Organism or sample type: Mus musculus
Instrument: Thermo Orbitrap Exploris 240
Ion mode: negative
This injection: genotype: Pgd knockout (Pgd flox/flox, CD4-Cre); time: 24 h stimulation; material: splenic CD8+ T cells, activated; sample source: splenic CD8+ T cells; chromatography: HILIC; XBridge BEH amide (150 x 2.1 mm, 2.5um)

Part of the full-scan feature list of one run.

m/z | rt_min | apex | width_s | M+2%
201.113 | 10.48 | 7.2e4 | 8 | -
182.057 | 10.50 | 2.8e5 | 7 | -
155.046 | 10.50 | 1.1e5 | 6 | -
124.010 | 10.50 | 9.9e4 | 8 | -
127.051 | 10.50 | 8.4e4 | 6 | -
129.067 | 10.50 | 4.5e4 | 6 | -
111.056 | 10.50 | 3.6e4 | 6 | -
196.061 | 10.50 | 3.2e4 | 17 | -
187.098 | 10.52 | 5.9e5 | 4 | -
94.981 | 10.52 | 5.6e5 | 6 | -
323.079 | 10.52 | 4.6e5 | 8 | -
509.146 | 10.52 | 4.3e5 | 13 | -
307.140 | 10.52 | 2.5e5 | 7 | -
321.156 | 10.52 | 1.5e5 | 7 | -
291.145 | 10.52 | 1.5e5 | 7 | -
215.067 | 10.52 | 1.5e5 | 5 | 18
77.007 | 10.52 | 1.1e5 | 10 | -
346.992 | 10.52 | 1.1e5 | 5 | -
189.077 | 10.52 | 1.0e5 | 7 | -
322.083 | 10.52 | 1.0e5 | 8 | -
315.094 | 10.52 | 8.4e4 | 8 | -
330.040 | 10.52 | 7.8e4 | 13 | -
298.072 | 10.52 | 7.7e4 | 7 | -
676.196 | 10.52 | 7.6e4 | 8 | -
217.952 | 10.52 | 7.4e4 | 5 | -
365.180 | 10.52 | 6.7e4 | 10 | -
208.011 | 10.52 | 6.4e4 | 5 | -
108.979 | 10.52 | 6.3e4 | 11 | -
154.966 | 10.52 | 6.2e4 | 5 | -
306.040 | 10.52 | 6.1e4 | 5 | -
242.044 | 10.52 | 6.0e4 | 7 | -
305.045 | 10.52 | 5.8e4 | 7 | -
88.040 | 10.52 | 5.4e4 | 7 | -
168.981 | 10.52 | 5.3e4 | 6 | -
277.129 | 10.52 | 5.1e4 | 13 | -
145.014 | 10.52 | 4.7e4 | 5 | -
245.103 | 10.52 | 4.2e4 | 7 | -
200.068 | 10.52 | 4.2e4 | 7 | -
205.108 | 10.52 | 4.1e4 | 10 | -
227.067 | 10.52 | 4.0e4 | 5 | -
231.087 | 10.52 | 3.9e4 | 10 | -
171.041 | 10.52 | 3.4e4 | 7 | -
229.108 | 10.52 | 3.3e4 | 8 | -
287.150 | 10.52 | 3.3e4 | 7 | -
196.011 | 10.54 | 5.7e5 | 15 | 8
121.030 | 10.54 | 5.4e5 | 68 | -
499.051 | 10.54 | 3.0e5 | 7 | 15
165.020 | 10.54 | 3.0e5 | 17 | -
159.041 | 10.54 | 2.5e5 | 7 | -
263.114 | 10.54 | 2.4e5 | 8 | -
74.007 | 10.54 | 2.4e5 | 8 | -
279.053 | 10.54 | 2.1e5 | 7 | 13
164.000 | 10.54 | 1.7e5 | 16 | -
75.009 | 10.54 | 1.7e5 | 7 | -
171.066 | 10.54 | 1.5e5 | 15 | -
144.013 | 10.54 | 1.5e5 | 5 | -
180.034 | 10.54 | 1.2e5 | 15 | -
226.083 | 10.54 | 1.1e5 | 7 | -
200.986 | 10.54 | 1.1e5 | 7 | -
125.007 | 10.54 | 9.9e4 | 7 | -
624.067 | 10.54 | 8.7e4 | 6 | -
185.082 | 10.54 | 7.3e4 | 8 | -
374.035 | 10.54 | 6.9e4 | 7 | -
289.129 | 10.54 | 6.4e4 | 8 | -
247.119 | 10.54 | 6.0e4 | 8 | -
227.691 | 10.54 | 5.4e4 | 10 | -
215.093 | 10.54 | 5.1e4 | 17 | -
283.119 | 10.54 | 5.0e4 | 7 | -
117.019 | 10.54 | 5.0e4 | 10 | -
201.040 | 10.54 | 4.8e4 | 7 | -
256.094 | 10.54 | 4.7e4 | 7 | -
141.031 | 10.54 | 4.5e4 | 7 | -
125.005 | 10.54 | 4.3e4 | 7 | -
79.957 | 10.54 | 4.3e4 | 7 | -
646.049 | 10.54 | 4.3e4 | 7 | -
476.083 | 10.54 | 4.2e4 | 4 | -
749.081 | 10.54 | 4.1e4 | 4 | -
278.057 | 10.54 | 4.1e4 | 7 | -
215.056 | 10.54 | 3.9e4 | 7 | -
243.124 | 10.54 | 3.7e4 | 17 | -
641.091 | 10.54 | 3.6e4 | 7 | -
100.023 | 10.54 | 3.3e4 | 5 | -
75.000 | 10.54 | 3.3e4 | 10 | -
72.993 | 10.55 | 4.1e5 | 10 | -
521.033 | 10.55 | 1.4e5 | 7 | 17
321.026 | 10.55 | 8.2e4 | 8 | -
76.970 | 10.55 | 7.1e4 | 14 | -
396.018 | 10.55 | 5.9e4 | 8 | -
227.693 | 10.55 | 4.9e4 | 10 | -
482.124 | 10.55 | 3.3e4 | 7 | -
165.041 | 10.57 | 3.6e5 | 10 | -
99.045 | 10.57 | 2.0e5 | 8 | -
357.108 | 10.57 | 1.5e5 | 12 | -
418.000 | 10.57 | 9.1e4 | 17 | -
286.978 | 10.57 | 7.6e4 | 17 | -
239.004 | 10.57 | 6.0e4 | 12 | -
543.015 | 10.57 | 5.1e4 | 11 | -
343.006 | 10.59 | 6.8e4 | 16 | -
297.973 | 10.59 | 6.8e4 | 6 | -
179.038 | 10.59 | 6.1e4 | 33 | -
